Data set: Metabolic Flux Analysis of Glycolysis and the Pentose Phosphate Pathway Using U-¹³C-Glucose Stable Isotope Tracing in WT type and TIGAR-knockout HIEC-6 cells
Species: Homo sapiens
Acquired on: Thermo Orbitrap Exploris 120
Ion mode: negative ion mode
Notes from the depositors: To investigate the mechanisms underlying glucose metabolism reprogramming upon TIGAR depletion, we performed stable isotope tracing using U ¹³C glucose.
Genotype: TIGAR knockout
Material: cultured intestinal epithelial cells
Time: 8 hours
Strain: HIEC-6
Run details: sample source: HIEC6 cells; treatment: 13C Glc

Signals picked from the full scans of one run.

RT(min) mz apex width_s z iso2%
2.27 447.1701 1.9e5 4 - -
2.27 850.3053 1.8e5 2 1 -
2.28 115.9207 1.4e6 3 - -
2.28 448.1963 1.1e6 3 - -
2.28 202.0788 9.8e5 4 1 -
2.28 246.0281 8.5e5 5 - -
2.28 215.0649 7.1e5 5 1 -
2.28 381.0950 6.1e5 3 1 -
2.28 283.0027 5.8e5 5 1 32
2.28 379.1179 5.5e5 3 1 19
2.28 299.1379 4.8e5 4 1 -
2.28 114.9341 4.7e5 6 - -
2.28 265.9512 4.7e5 4 - -
2.28 319.0971 4.1e5 3 1 -
2.28 293.1753 3.8e5 5 - -
2.28 262.9524 3.6e5 4 - -
2.28 248.0237 3.4e5 5 - -
2.28 343.1723 3.1e5 3 1 -
2.28 336.1101 2.3e5 4 - -
2.28 267.9485 2.2e5 3 - -
2.28 380.0972 2.0e5 3 - -
2.28 231.1350 1.9e5 3 - -
2.28 684.2741 1.8e5 3 1 -
2.28 265.0366 6.2e5 5 1 -
2.28 530.1993 6.0e5 3 - -
2.28 146.9660 5.9e5 5 - -
2.28 460.1234 4.9e5 5 - -
2.28 288.0765 4.5e5 5 - -
2.28 240.9921 3.2e5 4 - -
2.28 202.0383 2.7e5 4 - -
2.28 697.2278 2.5e5 3 - -
2.28 683.2758 2.5e5 3 - -
2.28 101.9338 2.1e5 2 - -
2.28 698.2263 2.0e5 3 - -
2.29 263.9542 3.8e5 4 - -
2.29 613.2000 3.0e5 4 - -
2.29 696.2295 2.5e5 3 - -
2.29 308.0447 2.4e5 6 - -
2.29 459.1259 2.8e5 5 - -
2.30 612.2023 1.9e5 4 - -
2.31 131.0908 1.5e6 2 - -
2.32 168.9893 4.5e5 2 - -
2.33 159.9392 7.6e5 4 - -
2.33 142.9249 5.4e5 2 - -
2.33 168.8362 4.0e5 2 - -
2.33 117.9287 5.1e5 2 - -
2.34 136.8917 4.0e5 2 - -
2.35 217.0030 9.1e5 3 - -
2.35 191.9838 3.8e5 3 - -
2.35 165.8373 2.9e5 5 - -
2.36 141.0170 1.5e6 4 - -
2.36 170.8332 8.3e5 7 1 -
2.36 168.8362 5.1e5 5 - -
2.36 211.9292 2.2e5 6 - -
2.36 189.0339 2.1e5 4 - -
2.37 191.9838 3.6e5 7 - -
2.38 201.0255 4.5e5 4 - -
2.38 132.0125 4.1e5 1 - -
2.38 165.8373 3.7e5 4 - -
2.38 304.9791 2.9e5 7 - -
2.38 163.8403 3.9e5 6 - -
2.38 242.0783 2.5e5 3 1 -
2.39 181.0506 2.1e5 7 1 -
2.39 132.0125 1.3e6 1 - -
2.39 125.8747 6.0e5 1 - -
2.41 189.9711 3.2e5 2 - -
2.41 149.9191 3.0e5 5 - -
2.41 287.9024 2.7e5 5 - -
2.41 260.8834 1.4e6 6 - -
2.41 216.9900 6.6e5 7 1 -
2.41 214.0156 6.3e5 4 - -
2.41 159.9392 5.6e5 5 - -
2.41 168.9894 4.5e5 3 - -
2.41 148.9213 3.0e5 4 - -
2.41 358.9240 2.1e5 4 - -
2.42 262.8804 9.4e5 5 - -
2.42 248.9511 4.3e5 5 - -
2.42 115.9207 3.6e5 2 - -
2.42 356.9286 2.6e5 4 - -
2.42 384.9453 2.1e5 4 - -
2.42 287.0142 1.3e6 4 1 10
2.42 383.9476 2.4e5 3 - -
2.42 264.8774 1.9e5 6 - -
2.43 100.9336 5.1e5 2 - -
2.43 168.0246 3.6e5 2 - -
2.43 381.9709 7.8e5 4 - -
2.43 454.9694 4.6e5 3 1 14
2.43 127.8717 3.2e5 6 - -
2.44 166.0179 8.6e5 4 - -
2.44 321.9498 6.2e5 4 1 9
2.44 203.0825 5.6e5 1 - -
2.44 125.8747 9.2e5 6 - -
2.44 133.0158 2.0e5 5 - -
2.44 320.9519 1.8e5 4 - -
2.45 208.0559 8.4e5 3 - -
2.45 453.0443 8.3e5 3 1 13
2.45 285.0892 1.2e6 3 1 7
2.45 451.1191 1.1e6 3 1 6
2.45 338.9950 8.2e5 3 1 -
2.45 285.9772 4.2e5 4 - -
2.45 265.0366 3.6e5 5 - -
2.45 215.0646 3.2e5 3 - -
2.45 383.0201 3.1e5 2 - -
2.45 288.0766 3.1e5 4 - -
2.45 319.0271 3.1e5 3 - -
2.45 355.0034 3.0e5 2 - -
2.45 265.9511 2.9e5 4 - -
2.45 238.0665 2.9e5 2 - -
2.45 275.0370 2.7e5 3 - -
2.45 450.1215 2.6e5 2 - -
2.45 283.0027 2.5e5 6 - -
2.45 94.9808 2.4e5 2 - -
2.45 101.9338 2.3e5 3 - -
2.45 134.0082 2.1e5 4 - -
2.45 168.0121 1.9e5 3 - -
2.45 236.0598 1.9e5 2 - -
2.46 100.9336 1.7e6 3 - -
2.46 283.1639 1.4e6 3 1 -
2.46 380.0458 1.2e6 4 1 -
2.46 212.0904 1.2e6 5 1 -
2.46 320.0248 7.0e5 4 - -
2.46 377.1227 6.7e5 3 - -
2.46 448.1964 4.2e5 2 - -
2.46 114.9341 3.5e5 8 - -
2.46 316.8900 3.1e5 5 1 -
2.46 131.0844 2.7e5 3 - -
2.46 353.0783 2.5e5 3 - -
2.46 379.1176 2.5e5 3 - -
2.46 171.0775 2.4e5 4 - -
2.46 262.9525 2.4e5 3 - -
2.46 299.1379 2.1e5 3 - -
2.46 531.1967 2.1e5 2 - -
2.46 354.0761 1.6e6 3 1 32
2.46 115.9207 1.3e6 3 - -
2.46 449.1939 9.3e5 3 - -
2.46 246.0281 6.0e5 4 1 39
2.46 209.1547 5.8e5 7 - -
2.46 317.1017 5.7e5 3 1 33
2.46 306.0493 3.6e5 5 1 39
2.46 135.8948 3.1e5 8 - -
2.46 222.9816 2.9e5 4 - -
2.46 247.0260 2.8e5 5 - -
2.46 265.1479 2.7e5 5 - -
2.46 215.0678 2.0e5 4 - -
2.47 160.9355 1.2e6 3 - -
2.47 202.0788 9.3e5 4 - -
2.47 307.0472 8.6e5 6 1 -
2.47 157.0367 2.8e5 2 - -
2.47 263.9542 2.7e5 3 - -
2.47 201.0710 2.6e5 4 1 -
2.47 188.0459 2.4e5 5 - -
2.47 324.0475 1.9e5 3 - -
2.47 136.8917 7.0e5 5 - -
2.47 356.1591 6.1e5 3 1 -
2.47 427.0713 5.2e5 2 1 32
2.47 524.1140 3.9e5 3 1 -
2.47 253.1445 2.7e5 7 1 -
2.47 120.0316 2.2e5 54 - -
2.47 192.9114 2.0e5 6 - -
2.48 168.9894 5.3e5 5 - -
2.48 428.9965 4.7e5 3 1 45
2.48 522.1891 4.4e5 2 1 -
2.48 358.0842 4.4e5 4 1 -
2.48 521.1915 2.8e5 2 - -
2.48 293.1754 2.6e5 5 - -
2.48 333.9506 4.2e5 3 - -
2.48 390.0969 2.8e5 3 - -
2.48 142.0662 2.0e5 3 - -
2.48 331.9535 6.3e5 3 - -
2.48 159.0927 4.6e5 2 1 -
2.48 225.0645 4.4e5 4 1 -
2.48 261.0412 3.4e5 4 1 38
2.48 391.0942 2.0e5 3 - -
2.49 429.1544 5.1e5 3 1 -
2.49 116.0506 4.6e5 3 1 -
2.49 319.0230 2.2e5 4 - -
2.50 159.9392 6.1e5 2 - -
2.50 160.9355 1.6e6 12 - -
2.50 285.0855 4.6e5 4 1 -
2.50 142.9249 4.0e5 13 - -
2.51 168.8362 5.5e5 4 - -
2.52 172.8301 4.3e5 4 1 -
2.52 163.8403 4.3e5 3 - -
2.52 165.8373 4.3e5 2 - -
2.52 191.9838 3.9e5 2 - -
2.53 170.8332 8.7e5 3 1 16
2.53 168.8363 5.5e5 2 - -
2.53 174.8291 2.1e5 5 - -
2.53 116.9725 1.8e5 2 - -
2.54 191.9838 4.2e5 2 - -
2.55 256.0593 2.2e5 3 1 31
2.55 145.0529 2.0e5 1 - -
2.56 147.0676 5.9e5 1 1 -
2.56 154.9474 1.9e5 7 - -
2.57 263.0972 1.2e6 2 1 5
2.57 233.0866 1.1e6 2 1 5
2.57 289.1306 1.0e6 2 1 -
2.57 132.0125 1.0e6 2 - -
2.57 100.9336 8.4e5 2 - -
2.57 217.1095 8.2e5 2 1 -
2.57 153.0670 6.3e5 2 1 -
2.57 399.1609 2.1e5 2 1 -
2.57 257.1044 1.8e5 2 1 -
2.57 238.0947 6.8e5 2 1 -
2.57 145.0529 5.8e5 2 1 -
2.58 274.0714 4.2e5 3 1 36
2.58 168.9893 3.6e5 1 - -
2.58 201.0255 5.2e5 11 - -
2.58 190.9860 2.0e5 7 - -
2.58 141.0169 1.4e6 8 - -
2.59 357.0616 2.3e5 6 1 -
2.59 168.8362 2.0e5 1 - -
2.60 165.8373 1.8e5 1 - -
2.60 141.0169 1.6e6 1 - -
2.60 304.9791 2.3e5 5 - -
2.61 194.9058 1.4e6 1 - -
2.62 141.0169 1.6e6 10 - -
2.62 158.9393 1.4e6 1 - -
2.62 201.0255 4.8e5 12 - -
2.63 159.9392 4.6e5 5 - -
2.63 144.8664 1.8e5 4 - -
2.63 211.9292 3.4e5 8 - -
2.63 317.9768 1.9e5 9 1 -
2.64 165.8373 5.3e5 4 - -
2.64 190.9860 1.9e5 9 - -
2.65 170.8332 1.1e6 11 1 51
2.65 152.0023 7.1e5 2 - -
2.65 168.8362 6.6e5 6 - -
2.65 163.8403 5.3e5 4 - -
2.65 191.9838 4.8e5 18 - -
2.65 282.0844 4.4e5 3 - -
2.65 114.9341 2.3e5 6 - -
2.65 174.8290 2.3e5 5 - -
2.65 135.8948 2.0e5 3 - -
2.66 230.0468 9.0e5 1 - -
2.66 159.9392 4.9e5 2 - -
2.67 136.8917 6.1e5 2 - -
2.67 114.9493 3.0e5 11 - -
2.67 152.0023 1.1e6 3 1 6
2.67 100.9336 1.1e6 1 - -
2.68 159.9392 5.0e5 3 - -
2.68 128.0353 4.7e5 4 - -
2.68 156.0780 4.6e5 2 - -
2.68 282.9930 4.0e5 5 1 -
2.68 142.9249 3.1e5 7 - -
2.68 373.9577 2.3e5 3 - -
2.68 207.9995 2.3e5 4 - -
2.68 281.9996 2.1e5 2 - -
2.68 168.9894 4.1e5 6 - -
2.68 306.0330 2.4e5 5 - -
2.68 298.1296 2.0e5 6 - -
2.68 401.0798 1.9e5 3 - -
2.69 280.9086 6.9e5 4 - -
2.69 413.0356 6.7e5 4 - -
2.69 263.9846 6.6e5 5 - -
2.69 240.9380 6.1e5 4 - -
2.69 100.0404 5.7e5 2 - -
2.69 258.9486 3.5e5 4 - -
2.69 584.0687 2.6e5 3 - -
2.69 402.0068 2.0e5 2 - -
2.69 293.1754 2.0e5 5 1 -
2.69 316.8901 1.8e5 7 - -
2.69 100.9336 1.6e6 2 - -
2.69 233.0214 1.4e6 3 1 5
2.69 115.9207 1.2e6 3 - -
2.69 283.9076 9.3e5 3 - -
2.69 281.9106 7.9e5 3 1 -
2.69 176.0839 7.6e5 2 1 -
2.69 206.0024 6.4e5 5 1 -
2.69 502.0656 6.0e5 2 - -
2.69 388.9912 5.6e5 4 - -
2.69 215.0231 5.5e5 2 1 -
2.69 417.0079 5.3e5 2 - -
2.69 307.0231 4.7e5 3 1 -
2.69 353.0145 4.3e5 4 1 -
2.69 285.9051 4.3e5 3 - -
2.69 335.0508 3.8e5 3 1 -
2.69 585.0663 3.7e5 3 1 18
2.69 265.9802 3.2e5 5 - -
2.69 264.9825 3.1e5 5 - -
2.69 135.8948 3.0e5 12 - -
2.69 415.0305 3.0e5 3 - -
2.69 114.9341 2.7e5 7 - -
2.69 504.0620 2.6e5 2 - -
2.69 390.9865 2.6e5 4 - -
2.69 393.9816 2.5e5 3 - -
2.69 151.0612 1.9e5 5 - -
2.69 667.0697 1.8e5 3 1 19
2.70 230.0468 1.3e6 5 1 7
2.70 324.0058 4.6e5 6 1 42
2.70 236.9528 2.0e5 11 - -
2.70 495.0388 1.9e5 4 - -
2.70 101.9338 1.9e5 3 - -
2.70 242.9350 1.8e5 5 - -
2.70 395.0629 1.8e5 3 - -
2.70 136.8917 8.1e5 3 - -
2.70 303.9337 5.1e5 4 1 40
2.70 287.9034 1.8e5 4 - -
2.71 325.0036 1.0e6 6 - -
2.71 146.9660 3.3e5 9 - -
2.71 355.0099 2.1e5 3 - -
2.71 496.0363 2.3e5 4 - -
2.72 160.9355 1.3e6 3 - -
2.72 300.9591 4.3e5 6 1 -
2.73 136.8917 7.1e5 3 - -
2.73 159.9392 5.2e5 3 1 -
2.73 85.0043 3.8e5 21 - -
2.73 160.9358 1.1e6 1 - -
2.74 209.1547 2.4e5 8 - -
2.74 165.8373 4.3e5 3 - -
2.74 238.9128 3.6e5 10 - -
2.74 211.9292 2.4e5 4 - -
2.75 172.8320 1.9e5 6 - -
2.75 92.0344 1.1e6 1 - -
2.75 190.9860 2.0e5 2 - -
2.76 89.0244 1.5e6 1 - -
2.76 168.8362 6.9e5 5 - -
2.76 163.8403 4.6e5 2 - -
2.76 165.8373 4.6e5 6 - -
2.77 146.0823 5.4e5 3 - -
2.77 316.0342 2.2e5 2 - -
2.77 303.0810 2.1e5 3 - -
2.77 300.1065 2.1e5 3 - -
2.78 319.0286 3.0e5 2 - -
2.78 330.1171 1.8e5 2 - -
2.78 319.1310 4.3e5 2 1 -
2.78 177.0121 2.7e5 6 - -
2.78 316.1209 2.6e5 2 - -
2.78 274.0231 1.8e5 3 - -
2.79 158.9391 9.2e5 2 - -
2.79 100.9336 4.2e5 5 - -
2.79 246.9781 3.6e5 4 - -
2.79 249.9882 2.9e5 4 - -
2.79 115.0208 2.2e5 3 - -
2.79 275.0210 1.9e5 3 - -
2.79 204.0481 1.2e6 2 1 5
2.79 238.9837 6.4e5 4 - -
2.79 241.9938 5.6e5 4 - -
2.79 203.0866 5.3e5 4 - -
2.79 333.1272 3.4e5 2 - -
2.79 130.0510 3.3e5 4 - -
2.79 174.0375 3.1e5 9 - -
2.79 201.0710 2.7e5 4 - -
2.79 224.0224 1.9e5 2 - -
2.79 354.0074 1.8e5 3 - -
2.80 207.0582 1.1e6 4 - -
2.80 80.9168 9.5e5 2 - -
2.80 178.8441 6.6e5 3 - -
2.80 240.9959 3.4e5 4 - -
2.80 74.0239 2.8e5 4 - -
2.80 184.9287 2.0e5 7 - -
2.80 71.0139 2.0e5 4 - -
2.80 130.0874 1.1e6 6 - -
2.80 78.9189 8.8e5 3 - -
2.80 186.0456 8.4e5 2 1 26
2.80 202.0788 8.3e5 4 - -
2.80 118.0308 5.4e5 3 - -
2.80 237.9859 4.3e5 4 - -
2.80 201.0380 3.4e5 4 - -
2.80 176.9726 3.2e5 4 - -
2.80 90.0188 2.9e5 4 - -
2.80 258.7329 2.6e5 2 - -
2.80 171.0275 2.0e5 8 - -
2.80 207.7897 1.9e5 3 - -
2.81 180.8421 6.0e5 3 - -
2.81 260.7305 2.5e5 2 - -
2.81 134.8947 1.8e6 5 - -
2.81 192.0659 1.5e6 2 - -
2.81 80.9168 9.3e5 1 - -
2.81 214.7831 5.7e5 3 1 93
2.81 212.7857 3.3e5 3 - -
2.81 209.7874 2.4e5 3 - -
2.83 194.9058 1.4e6 3 - -
2.83 187.0420 1.2e6 1 - -
2.83 141.0169 1.0e6 3 - -
2.83 168.9894 3.8e5 3 - -
2.83 149.9931 2.0e5 9 - -
2.83 174.9569 3.8e5 8 - -
2.83 207.9753 3.7e5 8 - -
2.83 171.9469 2.3e5 6 - -
2.84 160.9361 2.2e5 1 - -
2.85 208.9731 5.6e5 9 - -
2.85 160.9355 4.4e5 1 - -
2.85 205.9631 3.1e5 6 1 -
2.85 204.9652 2.2e5 7 - -
2.85 100.9336 2.2e5 3 - -
2.86 168.8362 5.8e5 2 - -
2.86 165.8373 3.4e5 1 - -
2.86 179.0561 2.0e5 3 - -
2.86 209.1547 1.8e5 1 - -
2.88 160.9359 5.5e5 1 - -
2.88 117.9287 4.8e5 6 - -
2.88 174.8291 1.9e5 15 - -
2.89 191.9842 4.3e5 2 - -
2.89 179.0561 2.6e5 4 - -
2.89 103.0401 3.2e5 2 - -
2.89 73.0295 2.8e5 3 - -
2.89 221.0529 2.5e5 5 - -
2.90 160.9355 6.3e5 2 - -
2.91 215.0328 3.6e5 6 - -
